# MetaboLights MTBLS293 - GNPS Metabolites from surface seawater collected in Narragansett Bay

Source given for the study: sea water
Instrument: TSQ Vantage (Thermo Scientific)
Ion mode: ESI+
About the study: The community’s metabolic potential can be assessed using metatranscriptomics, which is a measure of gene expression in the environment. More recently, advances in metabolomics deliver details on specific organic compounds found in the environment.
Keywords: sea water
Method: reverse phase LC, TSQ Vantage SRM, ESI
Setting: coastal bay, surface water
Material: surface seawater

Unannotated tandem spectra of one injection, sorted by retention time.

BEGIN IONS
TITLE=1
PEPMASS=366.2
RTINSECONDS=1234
313.1 100
366.3 78
331.3 66
277.2 40
295.2 38
267.1 31
249.2 30
349.1 28
285.4 26
233.2 18
END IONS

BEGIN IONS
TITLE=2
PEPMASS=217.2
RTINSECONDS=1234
185.0 100
217.0 82
175.9 71
157.0 58
175.0 49
199.1 44
189.2 32
172.1 25
155.2 19
73.0 17
END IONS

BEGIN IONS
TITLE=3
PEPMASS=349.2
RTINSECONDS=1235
331.2 100
313.2 48
303.3 23
269.6 10
215.3 10
340.7 8
230.8 8
308.0 7
187.2 7
336.8 7
END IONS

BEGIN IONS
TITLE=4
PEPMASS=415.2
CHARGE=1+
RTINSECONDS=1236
119.0 100
277.1 40
415.1 34
133.1 26
295.0 26
397.2 23
302.0 18
251.1 15
259.1 13
127.0 13
END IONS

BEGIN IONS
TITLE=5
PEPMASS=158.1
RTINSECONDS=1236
158.0 100
102.0 52
116.8 18
106.9 5
140.0 5
116.0 5
137.5 5
75.9 3
130.1 3
146.7 2
END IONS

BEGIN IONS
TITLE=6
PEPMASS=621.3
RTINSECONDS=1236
603.3 100
433.3 92
437.4 55
585.1 53
538.3 43
357.3 42
612.1 41
317.1 41
579.7 40
475.2 39
END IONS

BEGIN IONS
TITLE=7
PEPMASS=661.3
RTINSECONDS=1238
507.2 100
569.2 19
643.4 18
339.2 16
545.7 8
524.8 7
377.0 5
321.2 5
195.1 5
629.8 4
END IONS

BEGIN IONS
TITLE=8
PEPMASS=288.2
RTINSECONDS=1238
106.0 100
227.2 73
270.3 59
288.2 47
271.2 41
88.0 24
218.2 15
235.1 14
268.3 9
183.2 8
END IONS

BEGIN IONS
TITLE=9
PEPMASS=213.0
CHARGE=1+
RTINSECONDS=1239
166.8 100
195.1 57
213.1 43
119.0 36
171.9 25
177.2 18
185.0 17
194.2 16
171.2 12
88.2 9
END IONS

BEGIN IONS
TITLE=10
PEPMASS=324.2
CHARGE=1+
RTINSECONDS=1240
269.2 100
268.1 27
155.0 25
307.2 9
251.1 9
223.2 5
265.4 5
308.0 4
197.1 4
279.1 3
END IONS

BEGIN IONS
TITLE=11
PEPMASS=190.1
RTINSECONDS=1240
148.8 100
190.2 50
168.9 43
172.0 28
132.5 27
173.1 25
187.0 17
148.1 17
145.0 14
144.0 13
END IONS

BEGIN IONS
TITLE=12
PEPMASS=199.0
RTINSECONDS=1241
199.1 100
97.0 84
83.0 81
107.0 53
121.0 47
68.9 47
95.0 43
80.9 43
157.9 42
111.0 36
END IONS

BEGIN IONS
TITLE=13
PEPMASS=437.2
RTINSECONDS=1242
391.1 100
303.1 71
392.1 47
419.1 47
418.3 29
437.3 25
359.1 17
350.9 17
214.9 15
390.4 15
END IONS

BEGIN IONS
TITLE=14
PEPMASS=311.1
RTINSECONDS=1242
201.0 100
293.4 16
311.1 14
292.9 13
275.0 8
219.1 5
265.9 5
223.0 4
224.0 4
265.2 3
END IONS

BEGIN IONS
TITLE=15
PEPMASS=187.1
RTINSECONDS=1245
187.1 100
145.9 54
169.1 40
155.2 28
145.0 25
142.9 24
130.1 21
114.9 21
125.0 20
88.0 18
END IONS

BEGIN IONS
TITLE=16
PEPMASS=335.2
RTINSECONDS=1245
317.1 100
335.1 30
254.5 24
205.1 21
293.2 18
314.6 15
161.1 14
271.2 10
320.5 9
229.2 9
END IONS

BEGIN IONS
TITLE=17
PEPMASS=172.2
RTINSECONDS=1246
172.1 100
130.2 33
160.4 21
89.0 21
151.5 20
125.9 13
130.9 12
116.0 11
89.8 9
153.8 7
END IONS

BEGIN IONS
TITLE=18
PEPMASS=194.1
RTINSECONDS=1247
166.0 100
152.8 85
194.0 36
134.9 20
179.1 14
152.0 7
159.1 7
99.9 6
172.9 5
57.9 5
END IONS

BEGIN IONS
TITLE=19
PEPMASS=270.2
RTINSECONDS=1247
108.0 100
106.9 91
225.9 50
252.2 17
270.3 16
229.0 15
228.1 14
253.2 11
214.2 9
242.2 7
END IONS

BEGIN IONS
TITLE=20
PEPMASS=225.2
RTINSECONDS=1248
100.0 100
183.9 35
178.9 28
207.2 24
225.0 21
204.1 21
183.1 20
165.0 19
147.0 16
166.1 15
END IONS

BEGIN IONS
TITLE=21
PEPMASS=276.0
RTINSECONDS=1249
234.9 100
258.1 63
170.0 47
258.8 24
247.3 20
173.1 17
233.3 13
169.0 9
232.0 7
260.2 7
END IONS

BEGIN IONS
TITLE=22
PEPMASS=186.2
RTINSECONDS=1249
130.1 100
186.1 83
168.2 11
164.9 9
144.9 7
115.8 6
174.4 6
154.2 6
165.5 5
73.9 5
END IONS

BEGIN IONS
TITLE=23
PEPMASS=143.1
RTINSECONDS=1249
124.9 100
101.8 33
111.0 13
143.1 10
71.0 10
100.9 9
97.1 8
130.9 7
115.1 6
85.0 4
END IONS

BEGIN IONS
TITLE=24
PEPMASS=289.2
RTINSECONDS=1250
247.8 100
271.1 87
274.7 62
247.3 42
272.2 42
215.2 40
107.1 29
145.0 28
243.2 27
289.1 25
END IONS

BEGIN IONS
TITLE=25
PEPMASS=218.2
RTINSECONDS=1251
200.2 100
176.9 54
218.2 53
197.5 22
173.1 20
176.1 20
111.9 18
187.0 17
185.9 14
209.2 12
END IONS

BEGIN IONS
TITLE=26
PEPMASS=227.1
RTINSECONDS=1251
227.0 100
209.1 17
159.0 7
184.9 4
185.9 3
214.7 3
151.1 3
195.2 3
191.2 3
177.1 3
END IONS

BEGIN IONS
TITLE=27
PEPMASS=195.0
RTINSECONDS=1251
153.9 100
166.0 83
135.0 25
179.2 17
167.1 17
195.2 12
138.0 10
57.9 9
133.2 7
177.2 7
END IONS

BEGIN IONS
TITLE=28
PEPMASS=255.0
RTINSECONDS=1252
237.1 100
87.9 77
219.2 10
205.2 7
236.3 7
130.1 7
201.3 6
218.3 6
255.1 6
209.1 4
END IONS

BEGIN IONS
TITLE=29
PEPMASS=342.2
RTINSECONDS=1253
300.9 100
342.3 83
324.2 40
195.2 23
271.0 15
334.1 14
297.2 11
299.2 8
217.2 8
281.4 7
END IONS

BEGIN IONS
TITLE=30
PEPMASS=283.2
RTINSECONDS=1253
265.3 100
167.1 86
283.2 73
223.1 48
247.2 32
183.0 30
134.1 29
264.8 23
139.1 19
181.1 19
END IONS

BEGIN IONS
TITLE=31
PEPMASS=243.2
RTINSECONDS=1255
225.0 100
243.1 33
226.1 14
198.1 7
200.2 7
201.0 6
202.0 6
109.4 6
97.0 4
123.0 4
END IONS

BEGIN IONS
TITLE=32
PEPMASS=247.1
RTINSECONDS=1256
189.0 100
124.1 13
247.2 11
229.0 10
205.0 7
219.1 5
237.1 5
204.2 4
234.1 3
145.4 2
END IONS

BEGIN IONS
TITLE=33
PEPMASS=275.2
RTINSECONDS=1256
257.2 100
151.0 66
239.3 62
215.0 51
229.1 48
169.0 48
172.9 34
189.0 30
197.1 27
183.2 25
END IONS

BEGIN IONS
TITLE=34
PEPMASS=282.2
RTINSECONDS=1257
282.1 100
134.1 37
265.2 10
249.9 10
261.5 9
241.1 6
211.3 6
237.0 5
272.7 5
247.5 5
END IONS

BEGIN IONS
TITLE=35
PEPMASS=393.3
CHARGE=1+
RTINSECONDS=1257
393.4 100
149.8 39
280.8 34
149.0 28
375.5 26
356.6 20
151.0 19
365.3 13
172.9 10
280.1 9
END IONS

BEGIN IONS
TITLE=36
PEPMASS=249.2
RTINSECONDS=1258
231.1 100
175.1 72
249.0 68
192.4 50
193.2 32
228.5 25
189.0 17
232.0 16
191.9 14
133.1 14
END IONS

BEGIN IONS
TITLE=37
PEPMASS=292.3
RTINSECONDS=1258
219.1 100
274.2 15
251.0 14
292.1 9
275.1 9
246.2 7
272.1 7
210.8 5
247.0 4
236.2 4
END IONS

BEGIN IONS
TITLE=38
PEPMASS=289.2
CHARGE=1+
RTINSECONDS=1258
272.1 100
248.9 58
273.0 56
240.0 47
239.2 37
248.2 31
234.3 31
105.1 19
269.0 19
148.2 18
END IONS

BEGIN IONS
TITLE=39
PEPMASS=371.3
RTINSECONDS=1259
259.0 100
147.0 69
129.0 60
353.1 54
241.2 41
371.6 35
111.0 34
258.4 26
350.3 25
264.3 23
END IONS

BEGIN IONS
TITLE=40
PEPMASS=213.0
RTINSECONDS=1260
166.9 100
195.2 85
170.1 37
177.0 30
119.0 29
93.9 28
163.2 24
191.9 21
213.2 18
171.9 17
END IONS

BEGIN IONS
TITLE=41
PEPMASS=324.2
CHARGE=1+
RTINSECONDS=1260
269.1 100
268.2 31
307.1 10
297.1 3
213.2 3
316.1 3
212.2 3
307.8 3
284.1 3
280.0 2
END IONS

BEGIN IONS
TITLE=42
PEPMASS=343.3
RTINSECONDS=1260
325.2 100
301.3 6
251.1 6
297.0 6
287.1 3
307.2 3
323.1 3
269.2 2
215.1 2
260.3 2
END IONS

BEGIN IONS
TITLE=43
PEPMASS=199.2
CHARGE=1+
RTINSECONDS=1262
199.1 100
157.9 27
181.0 24
85.9 13
111.1 10
83.0 10
97.9 8
178.0 6
97.1 6
163.2 5
END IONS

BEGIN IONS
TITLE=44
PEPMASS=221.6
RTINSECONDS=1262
203.1 100
200.9 55
140.0 42
165.1 35
204.0 35
161.0 31
181.0 22
178.2 21
180.0 19
163.1 19
END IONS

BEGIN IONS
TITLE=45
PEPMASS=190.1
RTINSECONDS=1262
148.8 100
190.0 72
169.6 30
145.0 19
171.0 18
148.1 18
173.1 15
171.9 15
162.2 14
177.3 10
END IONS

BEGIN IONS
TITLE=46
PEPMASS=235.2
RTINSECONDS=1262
179.1 100
193.8 26
217.0 15
235.2 14
189.0 8
123.1 6
218.1 6
151.0 5
101.1 5
193.1 5
END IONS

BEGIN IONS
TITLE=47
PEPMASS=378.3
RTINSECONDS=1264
361.1 100
378.3 44
360.2 26
333.1 21
364.6 15
369.1 15
296.1 11
363.0 9
337.2 9
165.9 8
END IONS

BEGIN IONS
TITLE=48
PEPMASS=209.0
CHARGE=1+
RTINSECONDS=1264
209.1 100
127.1 73
191.1 50
150.1 44
153.1 33
168.0 29
148.9 28
167.1 21
194.0 17
188.9 17
END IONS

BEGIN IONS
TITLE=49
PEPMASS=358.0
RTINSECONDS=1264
316.9 100
358.3 37
339.2 30
297.3 12
357.6 9
311.3 6
315.2 5
252.1 5
264.2 5
340.2 5
END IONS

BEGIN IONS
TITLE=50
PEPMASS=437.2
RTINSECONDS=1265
391.2 100
303.1 82
419.0 52
392.0 46
413.1 38
437.3 31
354.4 25
401.2 22
252.4 20
379.3 20
END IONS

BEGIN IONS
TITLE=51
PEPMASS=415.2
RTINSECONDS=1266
397.1 100
118.9 88
415.0 85
369.1 69
279.1 43
247.3 36
373.7 33
344.3 24
348.3 24
277.2 24
END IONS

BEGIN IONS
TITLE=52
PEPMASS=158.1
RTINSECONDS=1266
158.0 100
102.0 61
117.0 18
116.1 5
75.9 4
137.4 4
73.9 4
106.9 3
101.4 3
140.1 3
END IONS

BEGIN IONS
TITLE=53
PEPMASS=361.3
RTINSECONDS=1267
343.2 100
278.2 36
319.8 29
301.1 28
144.9 25
290.0 22
340.2 20
221.1 19
333.2 19
285.4 17
END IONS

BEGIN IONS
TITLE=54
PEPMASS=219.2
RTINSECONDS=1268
203.1 100
219.2 21
201.1 14
177.2 5
175.0 5
198.0 4
177.9 3
144.9 3
107.0 3
159.1 2
END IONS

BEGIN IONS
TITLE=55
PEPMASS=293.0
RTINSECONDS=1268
219.1 100
220.2 28
275.2 27
237.1 23
251.8 17
293.1 8
257.0 7
274.3 7
276.2 7
145.1 7
END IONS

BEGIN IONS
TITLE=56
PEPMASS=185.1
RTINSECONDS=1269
167.1 100
143.8 20
149.2 14
141.0 9
143.0 4
111.0 3
139.1 3
153.2 2
129.0 2
82.9 2
END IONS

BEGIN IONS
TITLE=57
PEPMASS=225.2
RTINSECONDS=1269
197.0 100
100.1 35
165.0 33
207.1 28
225.1 22
179.1 13
184.0 12
166.0 6
215.6 6
189.2 5
END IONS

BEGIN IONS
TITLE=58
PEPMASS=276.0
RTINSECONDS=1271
248.1 100
234.9 84
230.1 40
258.1 29
276.2 29
257.1 20
259.1 16
170.0 16
183.1 15
232.0 14
END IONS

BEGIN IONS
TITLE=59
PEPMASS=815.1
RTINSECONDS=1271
801.8 100
815.4 69
714.6 57
678.2 28
798.7 23
686.4 18
802.5 13
679.0 4
END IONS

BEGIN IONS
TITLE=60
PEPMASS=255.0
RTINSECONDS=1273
87.9 100
237.1 72
236.1 66
176.1 18
130.2 16
195.2 10
179.2 7
141.1 6
175.2 6
255.2 5
END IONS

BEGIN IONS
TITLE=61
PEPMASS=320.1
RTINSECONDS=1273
320.2 100
305.2 45
279.0 42
275.2 41
303.1 37
274.0 33
169.4 30
299.5 26
302.0 25
285.2 20
END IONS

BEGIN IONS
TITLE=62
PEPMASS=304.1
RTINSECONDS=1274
263.0 100
304.0 12
286.0 10
304.5 7
280.6 6
283.4 5
287.1 5
274.1 2
258.2 2
137.2 2
END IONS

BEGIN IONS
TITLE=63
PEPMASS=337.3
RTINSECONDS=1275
319.2 100
175.0 55
225.5 13
273.0 13
337.5 12
313.6 12
328.1 8
301.2 7
161.0 7
320.4 6
END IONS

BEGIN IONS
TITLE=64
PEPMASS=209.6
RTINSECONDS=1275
188.9 100
197.7 55
127.0 54
191.0 47
167.9 19
197.0 16
163.1 15
153.0 13
194.1 13
150.2 9
END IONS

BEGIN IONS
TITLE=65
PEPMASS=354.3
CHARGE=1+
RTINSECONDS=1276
175.0 100
103.0 66
175.9 42
336.9 26
337.8 23
103.9 17
336.3 9
354.4 8
174.4 6
319.0 3
END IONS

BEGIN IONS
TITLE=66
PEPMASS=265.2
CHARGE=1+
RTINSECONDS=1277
209.0 100
191.0 68
134.9 46
185.0 31
247.2 22
219.3 17
163.1 6
151.1 6
107.0 3
183.2 3
END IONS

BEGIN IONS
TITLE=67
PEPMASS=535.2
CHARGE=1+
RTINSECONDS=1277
279.0 100
368.1 14
309.4 9
535.2 7
518.0 7
385.0 6
398.2 6
488.7 6
293.1 5
489.3 5
END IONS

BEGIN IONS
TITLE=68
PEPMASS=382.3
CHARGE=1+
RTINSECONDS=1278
382.3 100
175.0 79
340.9 55
336.8 32
364.0 27
349.9 22
365.2 12
300.0 12
363.2 12
373.2 12
END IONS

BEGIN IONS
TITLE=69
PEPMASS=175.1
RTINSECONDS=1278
154.3 100
142.9 64
133.1 45
157.0 38
133.8 34
163.3 23
166.0 19
102.9 19
123.1 11
162.6 10
END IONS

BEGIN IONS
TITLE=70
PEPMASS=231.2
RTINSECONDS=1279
170.9 100
188.9 72
231.1 35
199.2 19
213.3 9
187.0 8
172.9 5
161.3 4
185.0 3
172.1 3
END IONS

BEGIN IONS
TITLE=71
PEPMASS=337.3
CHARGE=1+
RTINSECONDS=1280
320.2 100
256.2 63
321.4 58
188.2 37
292.3 36
176.0 34
320.9 25
302.2 24
267.0 22
104.0 22
END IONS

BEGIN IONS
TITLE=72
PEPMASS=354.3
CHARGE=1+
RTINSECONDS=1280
174.9 100
176.0 83
337.9 69
102.9 66
104.0 61
177.1 37
338.7 19
311.2 11
105.0 10
329.1 9
END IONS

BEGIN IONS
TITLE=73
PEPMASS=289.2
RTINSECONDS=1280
271.2 100
289.4 67
220.9 29
158.9 28
233.2 28
261.3 26
243.6 24
247.6 24
245.3 23
254.0 20
END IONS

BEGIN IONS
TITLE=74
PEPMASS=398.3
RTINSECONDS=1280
336.9 100
336.3 19
175.1 11
354.3 9
398.3 6
380.2 6
381.3 5
357.9 4
352.7 4
384.3 4
END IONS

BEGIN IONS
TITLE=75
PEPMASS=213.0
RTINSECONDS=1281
195.1 100
167.1 54
213.2 49
119.1 35
166.6 33
87.9 31
170.0 26
195.9 19
94.0 18
177.1 15
END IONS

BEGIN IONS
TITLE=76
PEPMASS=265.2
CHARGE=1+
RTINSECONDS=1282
210.0 100
192.2 47
186.1 32
135.0 29
136.1 25
209.1 16
248.9 14
191.2 14
184.8 13
250.3 12
END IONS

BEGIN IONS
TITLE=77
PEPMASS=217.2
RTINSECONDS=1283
217.0 100
175.9 84
199.1 80
170.9 55
175.0 39
185.0 35
196.2 33
157.0 27
173.1 21
145.1 13
END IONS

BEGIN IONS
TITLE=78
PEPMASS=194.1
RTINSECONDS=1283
152.9 100
166.1 69
135.0 41
194.1 27
179.1 11
58.0 10
99.8 6
151.9 6
170.9 5
151.2 5
END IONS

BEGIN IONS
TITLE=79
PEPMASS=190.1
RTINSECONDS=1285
149.0 100
168.9 34
173.2 31
190.2 25
105.2 18
144.0 15
145.0 14
175.1 11
172.2 11
166.3 9
END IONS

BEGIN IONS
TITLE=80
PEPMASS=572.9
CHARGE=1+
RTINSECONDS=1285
318.9 100
316.9 23
317.7 20
530.4 19
549.3 16
395.8 9
418.7 9
554.7 8
564.1 6
527.4 5
END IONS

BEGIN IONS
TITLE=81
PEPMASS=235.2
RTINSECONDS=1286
179.0 100
193.9 35
235.2 29
217.1 11
164.1 10
217.9 7
182.3 7
199.1 6
112.2 5
128.9 4
END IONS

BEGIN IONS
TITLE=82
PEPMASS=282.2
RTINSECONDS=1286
282.3 100
134.1 36
264.1 27
211.0 22
241.2 17
265.2 13
270.6 13
210.0 7
247.3 6
211.7 6
END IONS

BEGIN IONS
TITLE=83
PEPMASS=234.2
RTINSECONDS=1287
198.1 100
163.1 98
181.0 70
234.1 12
121.0 11
95.0 11
100.0 10
135.2 6
192.0 6
107.1 6
END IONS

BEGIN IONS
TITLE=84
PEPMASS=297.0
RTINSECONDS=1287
279.2 100
255.9 38
215.0 20
278.2 18
255.1 14
253.3 12
238.3 10
113.3 9
171.2 9
254.1 8
END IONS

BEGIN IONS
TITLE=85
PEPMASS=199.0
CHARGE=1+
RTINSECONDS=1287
199.2 100
97.0 59
83.0 50
106.9 42
80.9 39
121.0 38
69.0 34
100.0 30
110.9 28
94.9 26
END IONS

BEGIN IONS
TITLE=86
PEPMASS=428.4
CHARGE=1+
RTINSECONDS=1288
269.2 100
288.0 83
383.0 70
411.8 51
382.0 49
270.2 39
411.2 35
252.1 33
302.3 27
328.0 23
END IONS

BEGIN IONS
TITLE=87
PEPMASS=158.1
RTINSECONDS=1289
158.2 100
102.0 50
116.9 19
140.0 6
116.0 4
76.0 3
106.9 3
129.9 3
137.2 2
149.0 2
END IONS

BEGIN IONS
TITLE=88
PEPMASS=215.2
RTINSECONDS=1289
173.9 100
215.1 66
155.0 56
197.1 45
183.0 38
173.0 26
141.0 23
127.1 21
108.9 17
197.9 17
END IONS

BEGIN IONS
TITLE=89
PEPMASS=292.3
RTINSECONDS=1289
219.3 100
292.3 19
251.0 17
273.9 7
250.5 5
210.2 4
239.3 3
188.0 3
130.1 3
132.7 3
END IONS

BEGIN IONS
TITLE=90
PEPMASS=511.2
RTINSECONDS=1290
413.2 100
453.1 74
267.2 41
424.5 25
311.1 23
318.8 21
493.4 20
325.4 19
430.3 17
303.2 15
END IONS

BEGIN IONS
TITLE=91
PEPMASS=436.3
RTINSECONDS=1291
391.1 100
303.1 18
401.1 18
395.1 12
215.0 11
331.4 9
418.1 8
290.3 8
352.3 8
260.7 7
END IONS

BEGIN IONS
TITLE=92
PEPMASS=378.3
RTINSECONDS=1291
361.0 100
360.4 58
216.8 40
378.3 36
288.8 26
333.1 12
277.6 11
320.1 10
144.9 10
259.2 10
END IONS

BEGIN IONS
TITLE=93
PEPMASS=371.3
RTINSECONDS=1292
259.1 100
147.0 53
129.0 49
240.9 47
353.3 36
354.1 24
335.1 21
371.4 14
220.2 11
314.1 10
END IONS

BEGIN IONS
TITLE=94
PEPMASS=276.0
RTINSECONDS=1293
234.9 100
276.2 51
261.2 39
257.2 38
257.9 34
215.1 24
200.7 19
119.2 16
273.8 16
175.1 15
END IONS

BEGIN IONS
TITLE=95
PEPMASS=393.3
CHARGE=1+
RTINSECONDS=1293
148.9 100
375.4 50
151.0 43
281.0 38
261.4 33
168.9 24
256.2 22
347.3 19
280.0 18
325.4 17
END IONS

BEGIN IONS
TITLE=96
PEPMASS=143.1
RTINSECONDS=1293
124.9 100
71.0 32
101.0 27
142.9 16
121.5 14
111.0 14
125.9 12
139.9 11
131.0 10
102.0 8
END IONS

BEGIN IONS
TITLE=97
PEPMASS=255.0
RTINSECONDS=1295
88.0 100
237.0 56
255.2 18
172.2 8
234.0 7
130.1 7
173.1 6
236.2 5
212.2 5
213.2 5
END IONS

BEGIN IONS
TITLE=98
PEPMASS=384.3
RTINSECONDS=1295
174.9 100
336.9 50
366.1 33
384.4 25
317.0 15
337.5 12
343.3 10
339.8 8
347.9 8
312.2 7
END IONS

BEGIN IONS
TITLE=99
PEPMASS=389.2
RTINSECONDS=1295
389.2 100
371.3 14
215.1 9
352.8 6
149.1 5
357.1 5
192.8 5
282.9 5
166.9 4
251.9 4
END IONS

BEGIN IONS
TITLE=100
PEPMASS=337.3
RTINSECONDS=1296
319.2 100
337.2 20
320.2 14
291.1 13
295.5 6
325.6 4
281.1 4
201.0 4
278.8 4
280.4 3
END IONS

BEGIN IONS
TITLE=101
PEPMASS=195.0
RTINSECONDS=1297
153.9 100
167.0 52
135.0 31
166.0 28
195.1 23
177.2 15
138.0 8
149.1 6
153.2 5
57.8 5
END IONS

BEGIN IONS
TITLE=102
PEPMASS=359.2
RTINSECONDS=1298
359.2 100
341.3 18
318.1 8
326.1 7
200.1 4
235.5 4
303.3 3
265.4 3
340.3 3
304.3 3
END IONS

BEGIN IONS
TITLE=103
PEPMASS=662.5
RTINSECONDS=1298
521.6 100
570.1 70
639.1 64
529.2 58
412.0 52
643.3 39
545.8 39
422.8 29
547.3 28
595.2 27
END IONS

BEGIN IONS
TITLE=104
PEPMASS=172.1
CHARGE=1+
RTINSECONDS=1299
172.1 100
130.0 49
89.0 36
154.1 17
155.0 16
90.1 14
116.0 13
160.3 12
151.6 10
125.9 9
END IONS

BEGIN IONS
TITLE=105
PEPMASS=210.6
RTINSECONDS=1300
211.0 100
168.0 57
192.1 48
169.1 38
179.0 34
196.1 31
140.3 28
128.2 28
193.1 27
194.0 25
END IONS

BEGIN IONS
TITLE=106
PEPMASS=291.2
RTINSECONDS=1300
273.1 100
219.1 91
255.2 31
237.2 27
201.1 24
199.1 23
193.1 20
217.1 18
183.1 14
207.2 13
END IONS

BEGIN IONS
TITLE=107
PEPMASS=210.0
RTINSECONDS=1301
127.1 100
194.2 88
210.2 51
169.0 41
153.2 32
149.9 21
193.2 19
151.1 18
189.1 18
134.8 17
END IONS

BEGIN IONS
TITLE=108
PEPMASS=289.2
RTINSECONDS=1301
203.2 100
271.3 76
221.0 72
247.7 56
176.8 21
272.1 21
253.3 21
189.0 19
159.0 18
268.8 16
END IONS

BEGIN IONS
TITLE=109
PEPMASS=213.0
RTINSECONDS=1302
195.1 100
166.8 91
213.1 43
170.0 36
177.2 26
119.0 26
88.0 23
94.0 22
185.0 16
200.7 15
END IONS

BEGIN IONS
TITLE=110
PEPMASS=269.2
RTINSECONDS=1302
106.9 100
251.2 45
123.0 19
219.1 18
213.1 13
108.9 11
223.0 11
227.9 11
237.2 10
209.3 10
END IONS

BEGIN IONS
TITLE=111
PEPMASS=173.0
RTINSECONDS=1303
131.9 100
173.1 29
130.2 25
155.1 13
130.9 10
116.0 7
117.2 5
141.0 5
152.4 4
89.1 3
END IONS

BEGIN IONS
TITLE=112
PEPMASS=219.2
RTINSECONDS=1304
145.0 100
163.0 46
203.1 39
89.0 38
201.0 12
106.9 12
219.1 11
177.8 7
191.0 6
177.0 4
END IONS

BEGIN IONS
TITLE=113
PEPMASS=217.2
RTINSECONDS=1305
217.1 100
199.0 87
184.9 85
175.1 63
175.8 62
196.1 42
157.0 33
135.1 22
145.0 19
203.1 18
END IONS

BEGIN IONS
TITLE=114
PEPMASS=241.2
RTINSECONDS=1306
241.1 100
223.1 46
203.0 8
200.1 8
208.8 6
199.0 5
110.9 4
195.1 3
211.7 3
95.1 3
END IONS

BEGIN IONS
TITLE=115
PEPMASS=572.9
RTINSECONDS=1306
319.0 100
317.0 35
318.0 11
441.1 8
526.9 8
549.6 6
555.1 5
491.2 4
418.7 4
531.7 3
END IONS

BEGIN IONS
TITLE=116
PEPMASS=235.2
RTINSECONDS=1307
179.0 100
194.0 25
235.0 17
207.1 6
191.2 6
193.1 5
129.0 5
217.1 5
218.3 4
145.2 4
END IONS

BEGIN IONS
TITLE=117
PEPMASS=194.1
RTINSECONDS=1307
152.9 100
134.9 76
166.0 36
99.9 17
194.1 15
172.9 12
58.0 12
179.1 11
149.0 9
151.9 9
END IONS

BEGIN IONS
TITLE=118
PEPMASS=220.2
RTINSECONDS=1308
146.1 100
145.0 74
164.1 67
201.9 38
90.0 34
88.9 30
220.2 29
202.7 19
179.0 18
163.0 15
END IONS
